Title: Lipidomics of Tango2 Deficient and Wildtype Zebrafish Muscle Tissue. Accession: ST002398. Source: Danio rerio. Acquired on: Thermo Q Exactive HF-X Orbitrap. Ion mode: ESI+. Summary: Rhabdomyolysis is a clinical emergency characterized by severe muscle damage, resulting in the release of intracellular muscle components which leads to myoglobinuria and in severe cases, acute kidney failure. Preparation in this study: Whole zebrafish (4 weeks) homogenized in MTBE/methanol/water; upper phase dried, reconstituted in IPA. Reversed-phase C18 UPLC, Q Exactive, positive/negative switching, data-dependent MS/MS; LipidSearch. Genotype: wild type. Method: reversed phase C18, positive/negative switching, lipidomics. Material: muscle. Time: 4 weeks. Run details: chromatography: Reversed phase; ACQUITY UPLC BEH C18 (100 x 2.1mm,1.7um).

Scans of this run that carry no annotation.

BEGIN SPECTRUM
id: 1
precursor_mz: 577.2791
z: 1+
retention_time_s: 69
m/z (Th)	rel. int.
60.9123	1
123.0422	1
142.9387	10
283.0710	1
457.3285	1
577.2786	100
END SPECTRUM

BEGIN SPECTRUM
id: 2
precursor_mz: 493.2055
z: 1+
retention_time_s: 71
m/z (Th)	rel. int.
97.0112	100
100.1128	7
110.9904	12
123.0423	36
137.0575	24
139.0160	9
153.0323	7
179.0682	7
195.0990	7
197.0591	9
197.0788	28
211.0949	11
213.0532	51
227.0693	11
271.0919	54
285.1080	26
287.0900	57
301.1057	10
345.1295	41
361.1263	14
419.1681	38
493.1989	86
END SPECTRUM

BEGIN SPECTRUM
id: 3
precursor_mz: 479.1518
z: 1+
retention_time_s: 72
m/z (Th)	rel. int.
97.0112	100
215.9899	2
479.1515	6
END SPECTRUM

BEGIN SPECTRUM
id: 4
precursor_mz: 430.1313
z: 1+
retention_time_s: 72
m/z (Th)	rel. int.
97.0112	100
216.8003	2
430.1304	6
END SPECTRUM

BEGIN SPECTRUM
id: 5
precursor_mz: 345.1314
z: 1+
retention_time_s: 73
m/z (Th)	rel. int.
69.0524	2
78.0275	2
83.0113	3
102.0917	7
123.0420	26
137.0579	17
139.0154	5
175.1471	2
183.0618	2
192.0148	15
197.0590	5
197.0787	20
199.0367	5
213.0527	24
213.1100	3
215.9621	5
215.9877	22
241.2351	4
248.1862	2
271.0927	52
315.0826	3
345.1305	100
END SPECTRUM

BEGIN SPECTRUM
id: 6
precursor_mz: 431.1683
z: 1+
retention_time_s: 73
m/z (Th)	rel. int.
97.0112	100
98.0149	28
123.0423	3
137.0570	1
156.0773	3
197.0589	1
197.0787	2
199.0375	1
209.0782	3
213.0523	3
223.0732	2
223.0948	1
225.0525	12
239.0693	2
255.1231	1
271.0941	14
283.0922	4
299.0893	6
357.1315	4
361.0280	2
399.1433	2
END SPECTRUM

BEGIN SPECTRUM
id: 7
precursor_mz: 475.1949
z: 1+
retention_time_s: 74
m/z (Th)	rel. int.
123.0423	98
213.0530	100
269.0788	72
271.0950	99
END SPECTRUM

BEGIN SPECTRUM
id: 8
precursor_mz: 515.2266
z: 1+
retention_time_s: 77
m/z (Th)	rel. int.
60.9109	22
60.9138	13
121.0643	13
123.0422	46
123.0805	14
137.0573	22
139.0161	29
147.0813	14
161.0598	19
181.0842	29
193.0853	14
195.0986	15
213.0527	34
253.0831	18
269.1364	13
271.0945	40
325.1413	16
367.1518	12
383.1491	22
385.1663	16
441.1912	12
515.2272	100
END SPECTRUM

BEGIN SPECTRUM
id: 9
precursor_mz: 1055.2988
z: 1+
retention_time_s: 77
m/z (Th)	rel. int.
73.0475	50
91.0580	49
149.0452	24
167.0557	56
216.1016	15
221.0848	26
225.0432	46
226.0434	11
239.0954	79
240.0960	22
281.0502	14
285.0102	33
286.0112	12
299.0620	100
300.0626	40
344.9772	17
355.0703	67
356.0708	38
359.0287	63
360.0288	28
415.0365	18
429.0891	11
END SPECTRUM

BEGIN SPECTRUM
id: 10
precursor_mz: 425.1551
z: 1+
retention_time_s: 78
m/z (Th)	rel. int.
96.9463	12
138.1091	13
146.9593	15
216.0067	100
216.0336	55
END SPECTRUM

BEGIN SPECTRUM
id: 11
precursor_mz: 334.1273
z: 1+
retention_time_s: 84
m/z (Th)	rel. int.
97.0650	1
123.0803	1
216.9244	2
274.1090	4
294.1150	100
314.1212	78
334.1275	37
END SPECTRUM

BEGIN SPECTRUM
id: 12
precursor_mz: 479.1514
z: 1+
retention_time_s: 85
m/z (Th)	rel. int.
97.0112	100
215.9727	1
215.9966	2
479.1519	8
END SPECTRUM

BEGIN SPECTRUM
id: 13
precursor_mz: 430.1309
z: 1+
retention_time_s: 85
m/z (Th)	rel. int.
97.0112	100
123.1171	1
216.1232	3
216.8074	2
430.1321	7
END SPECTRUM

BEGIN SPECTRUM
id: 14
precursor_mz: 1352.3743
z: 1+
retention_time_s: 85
m/z (Th)	rel. int.
149.0452	29
167.0558	60
221.0853	29
225.0435	62
226.0434	12
239.0953	90
240.0962	24
281.0521	12
285.0099	36
286.0106	10
299.0623	100
300.0630	25
301.0602	10
344.9767	17
355.0701	54
356.0700	22
357.0694	14
359.0289	63
360.0292	22
361.0275	20
415.0383	13
429.0882	13
END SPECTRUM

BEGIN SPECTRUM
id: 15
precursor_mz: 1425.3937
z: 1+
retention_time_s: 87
m/z (Th)	rel. int.
149.0451	25
167.0558	53
168.0562	6
221.0850	32
225.0432	70
226.0433	11
227.0211	7
239.0953	93
240.0966	19
281.0516	12
285.0099	35
299.0620	100
300.0627	24
344.9747	13
355.0706	65
356.0715	22
359.0291	65
360.0296	25
415.0365	17
418.9948	11
429.0881	16
430.0910	7
END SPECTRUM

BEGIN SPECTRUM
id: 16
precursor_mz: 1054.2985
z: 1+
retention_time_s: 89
m/z (Th)	rel. int.
73.0475	39
91.0579	29
149.0452	28
167.0557	44
221.0845	21
225.0432	40
227.0229	5
239.0952	69
268.9788	3
281.0518	13
285.0103	31
295.1044	5
299.0621	100
341.0188	7
344.9775	16
355.0704	80
359.0291	62
373.0796	4
400.9851	5
415.0373	21
418.9974	13
429.0880	17
END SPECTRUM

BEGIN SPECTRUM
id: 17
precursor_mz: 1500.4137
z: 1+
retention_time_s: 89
m/z (Th)	rel. int.
149.0455	33
167.0558	57
221.0844	32
225.0432	72
226.0437	12
239.0953	100
240.0966	22
281.0512	10
285.0102	32
299.0623	93
300.0634	25
301.0606	11
301.6839	16
344.9760	17
355.0696	60
356.0713	16
359.0292	70
360.0290	22
361.0284	12
415.0389	13
418.9944	11
429.0894	13
END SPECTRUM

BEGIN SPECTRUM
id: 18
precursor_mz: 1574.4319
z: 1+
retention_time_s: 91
m/z (Th)	rel. int.
149.0451	23
167.0556	49
215.9047	51
221.0845	37
225.0431	76
226.0435	16
239.0954	100
240.0968	20
281.0521	13
285.0113	31
286.0112	9
299.0621	100
300.0616	26
301.0594	13
344.9771	14
355.0703	56
356.0718	14
359.0293	67
360.0302	24
361.0280	10
415.0383	15
429.0884	12
END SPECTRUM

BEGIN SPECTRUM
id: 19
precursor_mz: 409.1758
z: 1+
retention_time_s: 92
m/z (Th)	rel. int.
217.3609	100
289.1056	70
END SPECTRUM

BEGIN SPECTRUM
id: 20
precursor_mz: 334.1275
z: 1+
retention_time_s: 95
m/z (Th)	rel. int.
109.1012	1
123.0804	1
137.0959	1
217.8566	1
274.1082	4
294.1151	100
314.1213	72
334.1277	35
END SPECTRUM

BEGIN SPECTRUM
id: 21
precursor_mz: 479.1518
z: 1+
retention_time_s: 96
m/z (Th)	rel. int.
97.0112	100
215.9858	2
216.0106	1
479.1517	7
END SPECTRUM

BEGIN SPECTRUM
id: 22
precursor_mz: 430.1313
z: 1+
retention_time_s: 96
m/z (Th)	rel. int.
97.0112	100
430.1316	6
END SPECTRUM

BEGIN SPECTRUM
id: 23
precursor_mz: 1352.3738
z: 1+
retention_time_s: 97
m/z (Th)	rel. int.
149.0451	26
167.0557	55
221.0846	25
225.0430	59
226.0433	15
239.0952	88
240.0963	20
241.0943	10
281.0514	11
285.0098	33
299.0621	100
300.0629	25
301.0612	11
344.9758	16
355.0698	56
356.0707	22
357.0673	12
359.0291	62
360.0291	19
361.0262	15
415.0379	12
429.0886	13
END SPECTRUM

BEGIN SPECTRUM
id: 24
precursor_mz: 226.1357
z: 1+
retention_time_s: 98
m/z (Th)	rel. int.
151.0885	1
180.1743	1
184.0889	1
208.1244	1
226.1358	100
END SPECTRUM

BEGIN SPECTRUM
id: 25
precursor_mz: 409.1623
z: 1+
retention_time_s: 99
m/z (Th)	rel. int.
60.9146	100
END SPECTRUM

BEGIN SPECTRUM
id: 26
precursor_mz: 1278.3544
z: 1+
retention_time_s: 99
m/z (Th)	rel. int.
91.0580	19
149.0449	28
167.0556	55
221.0850	39
225.0432	61
239.0954	100
240.0955	19
281.0521	16
285.0098	34
299.0622	96
300.0623	34
301.0602	18
344.9781	15
355.0706	59
356.0727	20
357.0686	16
359.0291	61
360.0303	25
361.0268	15
415.0381	15
429.0903	14
712.4807	15
END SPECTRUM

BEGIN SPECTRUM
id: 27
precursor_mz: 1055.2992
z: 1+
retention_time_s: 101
m/z (Th)	rel. int.
73.0475	73
91.0580	39
149.0452	32
167.0558	50
221.0847	33
225.0431	52
226.0438	12
239.0950	80
240.0960	21
281.0518	21
285.0100	39
286.0108	11
299.0619	100
300.0620	41
344.9764	18
355.0700	71
356.0705	36
359.0286	60
360.0293	32
415.0380	18
418.9953	10
429.0892	12
END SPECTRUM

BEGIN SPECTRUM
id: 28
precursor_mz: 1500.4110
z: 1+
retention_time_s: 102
m/z (Th)	rel. int.
149.0453	29
167.0557	56
221.0847	34
225.0433	74
226.0438	11
239.0951	95
240.0967	16
281.0528	13
285.0098	39
299.0619	100
300.0629	25
301.0609	12
341.0196	9
344.9756	15
355.0700	57
356.0710	17
359.0284	64
360.0291	21
361.0277	9
415.0413	17
429.0876	13
710.8902	11
END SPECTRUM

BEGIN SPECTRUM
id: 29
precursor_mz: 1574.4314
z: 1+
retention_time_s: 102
m/z (Th)	rel. int.
149.0452	33
167.0557	67
216.8223	26
221.0846	28
225.0431	74
226.0427	11
239.0952	99
240.0956	15
281.0517	15
285.0106	26
299.0619	100
300.0634	27
301.0610	12
344.9763	15
355.0708	51
356.0699	17
357.0678	11
359.0282	65
360.0295	15
415.0361	15
418.9944	12
429.0869	15
END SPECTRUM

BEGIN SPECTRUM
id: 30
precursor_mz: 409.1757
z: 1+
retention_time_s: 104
m/z (Th)	rel. int.
60.9162	1
60.9199	1
317.2475	1
409.1724	100
END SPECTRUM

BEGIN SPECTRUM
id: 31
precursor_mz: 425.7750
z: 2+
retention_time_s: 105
m/z (Th)	rel. int.
60.7208	4
81.0705	13
84.0813	9
123.1171	43
143.0945	9
184.1330	22
184.6354	5
202.1077	45
216.0000	8
216.0259	12
245.1496	6
264.6677	8
284.1858	10
284.6838	54
285.1833	19
297.6916	5
327.2290	4
384.7359	60
385.2365	23
425.7752	100
485.2874	11
528.3284	5
END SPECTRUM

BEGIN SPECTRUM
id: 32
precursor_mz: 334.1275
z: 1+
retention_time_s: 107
m/z (Th)	rel. int.
120.0578	6
123.1172	2
217.8654	2
274.1088	4
294.1151	100
314.1212	67
334.1277	31
END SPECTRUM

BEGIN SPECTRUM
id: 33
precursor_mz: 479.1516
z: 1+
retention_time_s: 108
m/z (Th)	rel. int.
97.0112	100
215.9740	1
215.9982	2
479.1517	6
END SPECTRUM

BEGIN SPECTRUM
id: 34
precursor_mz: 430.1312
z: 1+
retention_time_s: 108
m/z (Th)	rel. int.
97.0112	100
430.1318	5
END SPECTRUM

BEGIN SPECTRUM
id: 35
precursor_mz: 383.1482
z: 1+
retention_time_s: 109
m/z (Th)	rel. int.
81.0702	1
95.0856	1
105.0698	1
109.1012	1
111.0445	1
119.0495	3
168.1020	1
194.1178	1
210.0906	1
323.1297	1
343.1356	30
360.0292	1
363.1419	14
383.1482	100
END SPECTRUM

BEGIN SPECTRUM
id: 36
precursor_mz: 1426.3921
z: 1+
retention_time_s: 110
m/z (Th)	rel. int.
149.0448	32
167.0555	69
218.8375	15
221.0845	27
225.0430	67
226.0436	12
239.0951	88
240.0966	24
281.0524	11
285.0097	34
299.0618	100
300.0627	26
301.0583	16
344.9746	16
355.0694	55
356.0708	20
357.0674	10
359.0287	69
360.0298	22
361.0257	17
415.0359	13
429.0883	15
END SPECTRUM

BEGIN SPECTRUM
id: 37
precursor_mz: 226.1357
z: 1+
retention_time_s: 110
m/z (Th)	rel. int.
151.0879	1
184.0734	1
208.1247	1
226.1357	100
END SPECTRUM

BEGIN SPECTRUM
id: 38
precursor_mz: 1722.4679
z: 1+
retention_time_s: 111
m/z (Th)	rel. int.
149.0449	32
167.0558	48
215.5400	36
221.0846	32
225.0431	73
226.0449	12
239.0950	99
240.0960	17
281.0527	12
285.0100	27
299.0621	100
300.0621	24
301.0590	8
344.9769	13
355.0702	49
356.0716	14
359.0286	53
360.0278	18
361.0263	8
415.0358	12
418.9972	8
429.0885	14
END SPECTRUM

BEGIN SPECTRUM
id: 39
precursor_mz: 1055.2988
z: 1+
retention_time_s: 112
m/z (Th)	rel. int.
73.0474	61
91.0579	39
149.0451	34
167.0555	55
221.0844	25
225.0430	50
226.0442	11
239.0951	85
240.0956	23
285.0100	37
286.0097	12
299.0620	100
300.0622	39
344.9777	18
355.0701	78
356.0700	39
359.0287	65
360.0300	30
415.0345	17
416.0369	13
418.9962	11
429.0881	11
END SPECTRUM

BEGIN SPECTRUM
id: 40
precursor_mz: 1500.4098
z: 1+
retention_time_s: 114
m/z (Th)	rel. int.
149.0448	33
167.0557	62
221.0847	26
225.0431	67
239.0951	95
240.0965	19
281.0531	10
285.0094	38
299.0618	100
300.0625	31
301.0599	16
301.6851	15
344.9775	13
355.0698	58
356.0707	19
359.0285	62
360.0297	19
361.0265	11
415.0353	10
418.9949	12
429.0885	15
710.9399	13
END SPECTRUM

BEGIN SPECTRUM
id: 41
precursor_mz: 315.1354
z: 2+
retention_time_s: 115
m/z (Th)	rel. int.
56.0503	2
57.0706	11
67.0550	3
70.0657	7
84.0813	14
85.0653	18
99.0922	7
175.0156	100
187.1119	14
190.0861	5
208.0968	2
212.2011	11
215.8659	5
229.0632	3
231.0782	19
241.0618	2
255.1497	3
259.0731	23
275.1546	3
295.1172	9
295.1606	3
315.1345	67
END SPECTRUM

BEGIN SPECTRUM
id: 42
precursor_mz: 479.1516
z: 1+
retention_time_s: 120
m/z (Th)	rel. int.
97.0112	100
215.9833	2
216.0073	1
479.1513	7
END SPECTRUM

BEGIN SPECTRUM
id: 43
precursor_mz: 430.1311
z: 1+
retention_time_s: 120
m/z (Th)	rel. int.
97.0112	100
430.1315	6
END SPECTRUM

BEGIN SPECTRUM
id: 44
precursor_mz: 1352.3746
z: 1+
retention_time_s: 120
m/z (Th)	rel. int.
149.0450	29
167.0558	54
221.0852	29
225.0432	69
226.0442	13
239.0952	86
240.0961	20
281.0521	11
285.0097	30
286.0115	11
299.0620	100
300.0621	30
301.0605	14
344.9777	16
355.0710	57
356.0710	22
357.0703	13
359.0288	71
360.0281	26
361.0280	19
415.0353	14
429.0907	17
END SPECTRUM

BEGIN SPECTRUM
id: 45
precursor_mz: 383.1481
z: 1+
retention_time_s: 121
m/z (Th)	rel. int.
69.0705	1
81.0705	1
109.1013	1
119.0493	1
168.1035	1
181.1227	1
210.0899	1
343.1356	28
360.0287	1
363.1420	14
383.1482	100
END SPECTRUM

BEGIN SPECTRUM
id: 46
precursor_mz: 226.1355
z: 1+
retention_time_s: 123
m/z (Th)	rel. int.
147.0804	1
151.0885	1
184.0733	2
184.0892	1
208.1257	1
226.1358	100
END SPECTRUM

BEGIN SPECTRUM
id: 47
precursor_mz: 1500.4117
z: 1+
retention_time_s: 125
m/z (Th)	rel. int.
149.0452	32
167.0558	54
215.3318	35
215.3580	14
221.0847	29
225.0432	79
226.0432	12
239.0954	87
240.0968	20
285.0099	37
299.0621	100
300.0626	23
301.0598	11
344.9767	14
355.0702	56
356.0695	17
357.0696	12
359.0284	64
360.0312	17
361.0273	16
415.0372	11
429.0891	14
END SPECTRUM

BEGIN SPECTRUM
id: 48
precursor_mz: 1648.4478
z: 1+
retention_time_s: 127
m/z (Th)	rel. int.
149.0454	30
167.0557	51
215.5896	27
215.6160	12
221.0849	29
225.0432	74
226.0435	15
239.0952	93
240.0956	16
281.0519	14
285.0103	33
299.0621	100
300.0626	20
301.0598	13
344.9758	15
355.0703	52
356.0724	13
359.0291	68
360.0304	19
415.0383	12
418.9932	11
429.0891	13
END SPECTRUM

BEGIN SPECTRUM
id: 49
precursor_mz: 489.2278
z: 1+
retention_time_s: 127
m/z (Th)	rel. int.
60.9051	1
73.0475	1
81.0340	2
91.0582	2
105.0703	100
111.0444	1
119.0495	10
121.0652	1
201.1024	1
215.0901	6
221.1079	1
229.0850	1
368.2385	1
369.2386	2
400.9873	2
418.9954	5
END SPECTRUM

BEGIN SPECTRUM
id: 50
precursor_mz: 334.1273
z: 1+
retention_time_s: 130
m/z (Th)	rel. int.
58.0655	1
91.0548	3
92.0581	1
240.2684	1
241.2724	2
274.1092	3
294.1150	100
314.1212	74
334.1276	34
END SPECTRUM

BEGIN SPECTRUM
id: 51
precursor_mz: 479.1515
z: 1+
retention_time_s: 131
m/z (Th)	rel. int.
97.0112	100
215.9863	2
216.0105	1
479.1518	7
END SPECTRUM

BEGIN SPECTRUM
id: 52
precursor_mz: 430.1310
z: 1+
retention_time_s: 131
m/z (Th)	rel. int.
97.0111	100
430.1310	6
END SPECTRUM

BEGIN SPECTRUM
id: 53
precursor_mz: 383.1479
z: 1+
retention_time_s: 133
m/z (Th)	rel. int.
81.0706	1
109.1018	1
119.0495	3
210.0911	1
343.1357	30
360.0316	1
363.1417	14
383.1482	100
END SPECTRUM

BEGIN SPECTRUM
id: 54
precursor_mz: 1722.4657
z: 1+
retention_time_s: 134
m/z (Th)	rel. int.
149.0451	30
167.0555	49
221.0853	28
225.0431	70
226.0448	11
227.0214	8
239.0953	100
240.0963	16
281.0515	14
285.0098	28
295.1049	6
299.0622	100
300.0627	23
344.9770	14
355.0700	49
356.0731	14
359.0287	62
360.0293	17
415.0381	13
418.9968	8
429.0916	10
712.4001	7
END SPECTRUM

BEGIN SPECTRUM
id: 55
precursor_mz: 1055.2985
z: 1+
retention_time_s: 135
m/z (Th)	rel. int.
73.0475	60
91.0580	40
149.0451	34
167.0557	52
168.0561	9
221.0849	29
225.0431	53
226.0435	11
239.0951	82
240.0961	21
281.0522	15
285.0102	42
286.0113	12
299.0621	100
300.0627	38
344.9774	16
355.0702	74
356.0713	36
359.0289	57
360.0292	28
415.0365	18
429.0900	14
END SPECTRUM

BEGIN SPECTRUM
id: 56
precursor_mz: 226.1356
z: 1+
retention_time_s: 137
m/z (Th)	rel. int.
151.0884	1
184.0735	2
208.1253	1
226.1357	100
END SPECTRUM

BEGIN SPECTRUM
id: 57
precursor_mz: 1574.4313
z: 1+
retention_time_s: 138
m/z (Th)	rel. int.
149.0452	29
167.0557	49
215.4301	28
215.4526	20
221.0848	32
225.0434	67
226.0446	14
239.0953	94
240.0968	23
281.0517	14
285.0098	30
299.0621	100
300.0629	22
301.0601	10
344.9782	16
355.0700	54
356.0716	16
359.0295	59
360.0316	21
361.0270	10
415.0402	12
429.0883	16
END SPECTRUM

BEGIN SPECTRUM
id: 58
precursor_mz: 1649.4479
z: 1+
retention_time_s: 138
m/z (Th)	rel. int.
149.0455	32
167.0559	66
216.7219	42
221.0845	32
225.0430	76
226.0436	15
239.0953	100
240.0955	25
241.0917	16
281.0503	12
285.0086	30
286.0096	13
299.0622	97
300.0628	34
301.0590	19
355.0710	56
356.0724	24
357.0682	14
359.0291	59
360.0302	30
361.0269	18
418.9926	13
END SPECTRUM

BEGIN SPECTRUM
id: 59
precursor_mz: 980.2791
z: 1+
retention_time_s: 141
m/z (Th)	rel. int.
73.0475	41
91.0580	30
149.0450	25
167.0555	39
221.0848	23
225.0432	42
239.0949	56
281.0518	15
285.0109	21
295.1028	4
299.0620	100
301.6854	5
341.0175	9
342.9967	4
344.9755	17
355.0702	49
359.0287	77
400.9871	4
415.0374	20
418.9948	6
429.0896	19
703.9846	4
END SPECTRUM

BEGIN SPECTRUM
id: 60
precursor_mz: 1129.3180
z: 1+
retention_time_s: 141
m/z (Th)	rel. int.
91.0580	40
149.0449	34
167.0556	54
221.0842	30
225.0430	58
226.0437	12
239.0952	83
240.0960	20
281.0519	14
285.0099	38
286.0095	13
299.0619	100
300.0632	32
344.9754	19
355.0704	74
356.0709	37
359.0288	77
360.0298	29
415.0372	16
418.9959	11
429.0883	22
430.0916	12
END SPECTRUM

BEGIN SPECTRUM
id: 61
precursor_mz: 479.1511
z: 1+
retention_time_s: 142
m/z (Th)	rel. int.
97.0111	100
215.9946	2
479.1515	6
END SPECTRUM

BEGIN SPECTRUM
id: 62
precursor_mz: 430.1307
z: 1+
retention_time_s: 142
m/z (Th)	rel. int.
97.0111	100
430.1313	6
END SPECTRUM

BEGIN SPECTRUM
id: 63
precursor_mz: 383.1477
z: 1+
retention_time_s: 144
m/z (Th)	rel. int.
60.9156	1
81.0704	1
119.0495	2
210.0899	1
301.6843	1
323.1307	1
343.1355	28
360.0298	1
363.1416	14
383.1480	100
END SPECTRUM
